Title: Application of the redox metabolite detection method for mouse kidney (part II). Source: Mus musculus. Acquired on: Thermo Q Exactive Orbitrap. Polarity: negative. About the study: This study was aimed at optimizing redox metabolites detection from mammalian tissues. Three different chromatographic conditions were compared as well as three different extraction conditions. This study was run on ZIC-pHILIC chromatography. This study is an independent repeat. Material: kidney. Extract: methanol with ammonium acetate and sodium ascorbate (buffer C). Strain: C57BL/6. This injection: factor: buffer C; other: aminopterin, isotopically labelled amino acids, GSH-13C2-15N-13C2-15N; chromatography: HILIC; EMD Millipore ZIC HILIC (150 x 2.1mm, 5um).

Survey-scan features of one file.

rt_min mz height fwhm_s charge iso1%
7.87 222.981 2.4e5 15 - -
7.87 510.144 1.8e5 13 - -
7.87 288.145 1.8e5 10 - -
7.87 125.900 1.6e5 12 - -
7.87 319.140 1.3e5 12 - -
7.87 189.021 1.1e5 6 - -
7.87 160.991 8.8e4 15 - -
7.87 446.991 8.3e4 16 - -
7.87 258.135 7.8e4 13 - -
7.89 489.166 1.4e5 13 1 39
7.90 337.058 7.4e5 13 1 15
7.90 104.007 7.2e5 22 - -
7.90 220.983 6.1e5 18 - -
7.90 160.098 5.1e5 16 - -
7.90 133.014 3.4e5 84 - -
7.90 105.008 2.6e5 16 - -
7.90 195.811 2.5e5 22 - -
7.90 102.028 2.0e5 16 - -
7.90 228.009 1.8e5 14 - -
7.90 516.157 1.8e5 12 1 30
7.90 145.051 1.0e5 34 - -
7.90 286.522 9.2e4 4 - -
7.90 168.018 9.0e4 13 - -
7.90 393.157 8.9e4 13 - -
7.90 333.058 8.8e4 18 - -
7.90 372.178 8.8e4 12 - -
7.90 205.083 8.5e4 22 - -
7.90 236.077 8.3e4 4 - -
7.90 401.114 8.0e4 4 - -
7.90 533.131 7.8e4 9 - -
7.92 73.029 7.2e5 22 - -
7.92 488.162 6.4e5 14 - -
7.92 197.078 2.9e5 16 - -
7.92 336.062 2.8e5 9 - -
7.92 649.270 1.1e5 10 1 16
7.92 365.084 1.1e5 12 - -
7.92 249.025 1.1e5 10 - -
7.92 381.080 1.0e5 4 - -
7.92 333.069 1.0e5 12 - -
7.92 211.001 1.0e5 16 - -
